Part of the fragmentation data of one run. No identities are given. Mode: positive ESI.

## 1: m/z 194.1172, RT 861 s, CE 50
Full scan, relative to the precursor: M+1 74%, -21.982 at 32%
58.065 ... 232
62.934 ... 97
107.050 ... 262
135.044 ... 999
194.118 ... 645

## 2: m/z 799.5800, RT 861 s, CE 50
945.060 ... 837
2433.405 ... 896
5206.210 ... 999

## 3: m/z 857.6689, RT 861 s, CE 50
529.397 ... 999

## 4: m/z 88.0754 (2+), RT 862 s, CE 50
43.018 ... 234
54.821 ... 101
70.065 ... 378
88.075 ... 999
92.093 ... 81
106.895 ... 80
154.877 ... 84
174.936 ... 80

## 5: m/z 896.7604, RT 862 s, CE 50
645.603 ... 999
707.117 ... 954

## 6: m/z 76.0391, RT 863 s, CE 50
41.194 ... 585
43.555 ... 544
43.816 ... 593
49.697 ... 643
66.190 ... 660
68.941 ... 662
76.039 ... 999

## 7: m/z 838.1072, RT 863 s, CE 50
110.071 ... 999
304.832 ... 831

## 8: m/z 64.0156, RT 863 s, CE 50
41.269 ... 999
45.956 ... 874
51.152 ... 874
55.251 ... 984

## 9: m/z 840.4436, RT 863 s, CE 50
767.437 ... 999
815.830 ... 960

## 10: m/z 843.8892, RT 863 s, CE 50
729.100 ... 811
760.933 ... 967
822.213 ... 999

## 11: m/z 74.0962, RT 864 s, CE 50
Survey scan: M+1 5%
46.065 ... 109
74.096 ... 999

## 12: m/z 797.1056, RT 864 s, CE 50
472.739 ... 442
535.814 ... 484
553.304 ... 521
767.442 ... 999
768.446 ... 545

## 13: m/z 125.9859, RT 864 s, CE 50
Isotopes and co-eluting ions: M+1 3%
63.431 ... 456
84.960 ... 715
108.044 ... 999

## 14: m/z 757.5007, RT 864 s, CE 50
654.361 ... 999

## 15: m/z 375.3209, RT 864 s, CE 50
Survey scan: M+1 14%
138.830 ... 999
211.841 ... 852
288.214 ... 979
319.305 ... 889

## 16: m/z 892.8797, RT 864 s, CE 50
411.354 ... 999

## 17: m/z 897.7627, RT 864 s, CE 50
110.071 ... 999
120.081 ... 341
129.102 ... 396
629.707 ... 173

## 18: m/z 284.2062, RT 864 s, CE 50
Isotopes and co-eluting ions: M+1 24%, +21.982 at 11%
85.180 ... 999
206.105 ... 930
214.266 ... 943
251.747 ... 910

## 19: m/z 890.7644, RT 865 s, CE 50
484.280 ... 340
636.846 ... 462
637.333 ... 500
654.361 ... 999
655.356 ... 430
667.359 ... 339
693.370 ... 370
749.458 ... 344
767.449 ... 897
772.427 ... 400
820.486 ... 495
866.495 ... 334
875.995 ... 333
876.492 ... 514

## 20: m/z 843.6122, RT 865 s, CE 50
843.561 ... 607
843.879 ... 999
884.269 ... 488
3075.008 ... 571

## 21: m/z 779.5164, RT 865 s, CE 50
440.421 ... 869
447.949 ... 671
451.432 ... 999
456.811 ... 919
515.918 ... 784
527.295 ... 758
558.735 ... 946
611.900 ... 979
631.210 ... 891
705.118 ... 826
745.662 ... 762

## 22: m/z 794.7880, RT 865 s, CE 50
83.400 ... 955
94.213 ... 959
95.722 ... 844
158.036 ... 903
204.695 ... 982
376.576 ... 932
544.250 ... 999

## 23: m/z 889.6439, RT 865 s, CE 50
110.071 ... 999
129.102 ... 414
347.382 ... 236
492.720 ... 190

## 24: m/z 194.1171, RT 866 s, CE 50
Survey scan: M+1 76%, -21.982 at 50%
56.991 ... 81
58.065 ... 235
107.049 ... 149
135.044 ... 999
194.118 ... 470

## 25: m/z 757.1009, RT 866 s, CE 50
508.312 ... 910
566.309 ... 872
656.383 ... 999

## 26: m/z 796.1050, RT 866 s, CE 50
83.995 ... 495
84.081 ... 939
110.072 ... 999
120.081 ... 490
190.129 ... 548
340.110 ... 563

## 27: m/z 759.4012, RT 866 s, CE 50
456.865 ... 780
517.104 ... 999

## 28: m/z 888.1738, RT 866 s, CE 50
289.013 ... 750
417.113 ... 842
601.237 ... 999
839.468 ... 711

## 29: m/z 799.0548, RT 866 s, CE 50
799.538 ... 999
883.684 ... 902
1361.996 ... 712
3271.478 ... 874

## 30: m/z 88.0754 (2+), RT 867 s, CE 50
42.943 ... 77
43.018 ... 119
44.049 ... 85
50.279 ... 80
53.315 ... 85
57.682 ... 92
70.065 ... 307
80.951 ... 82
88.076 ... 999
104.051 ... 71
105.765 ... 82

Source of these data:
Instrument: Thermo Orbitrap Exploris 240
Run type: pooled QC
Run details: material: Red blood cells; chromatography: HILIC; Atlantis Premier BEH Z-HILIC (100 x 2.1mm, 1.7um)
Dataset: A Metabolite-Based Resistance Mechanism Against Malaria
